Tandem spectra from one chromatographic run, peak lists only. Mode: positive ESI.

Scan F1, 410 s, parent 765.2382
184.072(999) 760.578(811) 186.077(390) 185.078(312) 504.337(107) 187.081(107) 125.000(86) 478.330(79) 751.545(75) 496.331(73) 761.580(61) 762.593(42) 577.499(38) 750.567(35).

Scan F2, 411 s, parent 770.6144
752.602(999) 761.588(583) 770.605(542) 762.589(535) 590.550(381) 572.538(329) 760.579(300) 184.073(257) 763.593(201) 262.253(197) 629.540(114) 560.537(57) 185.076(47) 574.554(41).

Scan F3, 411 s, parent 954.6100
760.583(999) 954.611(230) 184.073(102).

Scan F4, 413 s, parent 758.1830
184.073(999) 740.601(104) 185.076(57) 755.596(36) 560.539(31).

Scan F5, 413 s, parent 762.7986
184.074(999) 185.076(558) 186.078(306) 760.146(133) 125.000(74) 86.098(33).

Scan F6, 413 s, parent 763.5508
184.074(999) 185.077(457) 186.078(336) 761.146(64) 187.081(44) 125.000(31).

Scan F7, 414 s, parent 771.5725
760.582(999) 753.604(772) 591.554(286) 184.073(269) 573.543(215) 723.496(148) 630.545(137) 599.501(94) 262.255(93) 761.585(69) 762.588(66) 736.608(57) 263.256(55) 590.551(49).

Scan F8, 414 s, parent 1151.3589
782.564(999) 760.581(849) 1151.361(337) 761.594(126) 783.573(105) 723.490(87) 184.073(85) 599.500(30).

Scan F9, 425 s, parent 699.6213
699.618(999) 59.062(131) 579.526(59) 485.323(41).

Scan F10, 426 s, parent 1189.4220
1183.718(999) 1184.054(590) 1120.694(362) 1121.028(270) 1183.380(177) 1178.043(118) 1173.759(90) 1087.673(83) 289.150(80) 1120.363(80) 1184.385(64) 1050.692(60) 1178.379(60) 1139.701(56).

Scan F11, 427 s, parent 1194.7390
1183.384(999) 1183.718(740) 1120.693(394) 1120.359(369) 1177.709(131) 1189.058(125) 1173.258(124) 289.150(115) 1050.190(112) 1087.667(99) 937.108(96) 1189.395(95) 1184.051(94) 1178.042(92).

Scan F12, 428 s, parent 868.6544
810.597(999) 683.594(368) 184.073(114).

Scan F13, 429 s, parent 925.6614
810.680(999) 828.682(371) 908.643(295) 648.631(203) 630.618(151) 666.640(42) 890.638(39) 264.268(37).

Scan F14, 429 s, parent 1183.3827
1183.385(999) 1120.695(347) 1120.355(283) 760.589(248) 1173.258(170) 786.601(169) 1123.723(147) 1178.044(135) 1177.705(108) 993.654(101) 1050.691(95) 937.121(93) 289.150(82) 1050.202(79).

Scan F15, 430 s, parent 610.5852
610.585(999) 59.063(317) 575.493(212) 338.278(76) 312.261(75) 592.566(74) 264.269(70) 593.503(68) 339.281(61) 534.524(60) 313.264(47) 311.258(45) 337.274(34) 552.542(19).

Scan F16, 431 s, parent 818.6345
760.582(999) 633.579(605) 184.074(167).

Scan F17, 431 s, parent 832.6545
774.596(999) 647.595(347) 184.073(134).

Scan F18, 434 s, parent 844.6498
659.595(999) 786.598(480) 184.074(70).

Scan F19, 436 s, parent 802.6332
744.588(999) 184.073(203) 703.540(171) 339.289(83) 742.487(82) 385.272(64) 340.289(58) 661.553(52) 605.538(41) 418.307(37) 522.348(34).

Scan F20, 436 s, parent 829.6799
771.605(999) 829.673(767) 184.073(279) 770.605(89) 730.550(50) 185.078(41).

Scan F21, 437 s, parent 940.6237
746.602(999) 940.628(217) 184.073(117).

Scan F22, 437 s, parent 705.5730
564.538(999) 341.295(580) 340.292(548) 342.299(274) 339.289(261) 365.264(255) 366.268(242) 367.269(125) 364.261(120) 563.531(116) 562.528(104) 314.273(77) 313.270(69) 312.261(58).

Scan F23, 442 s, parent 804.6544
746.601(999) 184.073(151) 417.335(62) 663.566(37).

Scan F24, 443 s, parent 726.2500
339.290(999) 388.261(618) 683.496(481) 390.277(430) 337.276(403) 585.531(327) 462.294(250) 585.516(182) 363.289(86) 361.280(86) 337.288(83) 339.320(69) 311.258(60) 145.995(41).

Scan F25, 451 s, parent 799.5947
781.635(999) 764.636(678) 782.649(464) 619.584(384) 601.574(283) 788.612(259) 602.584(256) 262.252(184) 184.073(87) 658.576(84) 584.576(75) 263.257(61) 618.581(56) 600.568(47).

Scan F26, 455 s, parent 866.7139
866.715(999) 790.650(204) 628.599(84) 808.662(55) 59.063(25) 610.591(21) 262.050(19) 605.547(14) 264.268(12) 646.608(11) 262.254(11) 184.072(10) 681.581(8).

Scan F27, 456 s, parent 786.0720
184.074(999) 623.615(295) 605.601(272) 768.632(165) 767.642(120) 606.579(59) 622.610(48) 588.566(44) 604.603(41) 783.627(34).

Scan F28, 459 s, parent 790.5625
184.075(999) 185.078(408) 605.549(231) 186.079(168) 788.084(89) 125.001(35) 610.591(33).

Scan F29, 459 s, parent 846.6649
788.611(999) 661.609(678) 184.075(118).

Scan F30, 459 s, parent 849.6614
791.622(999) 664.620(477) 790.617(187) 662.613(128) 663.619(127) 184.074(106) 661.611(51) 708.598(45) 185.077(35) 788.611(33).

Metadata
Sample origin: Mus musculus
Method: QTOF positive mode
Treatment: control diet
Strain: BTBR
Time: 36 weeks of age
Material: sciatic nerve
Genotype: wild type
Dataset: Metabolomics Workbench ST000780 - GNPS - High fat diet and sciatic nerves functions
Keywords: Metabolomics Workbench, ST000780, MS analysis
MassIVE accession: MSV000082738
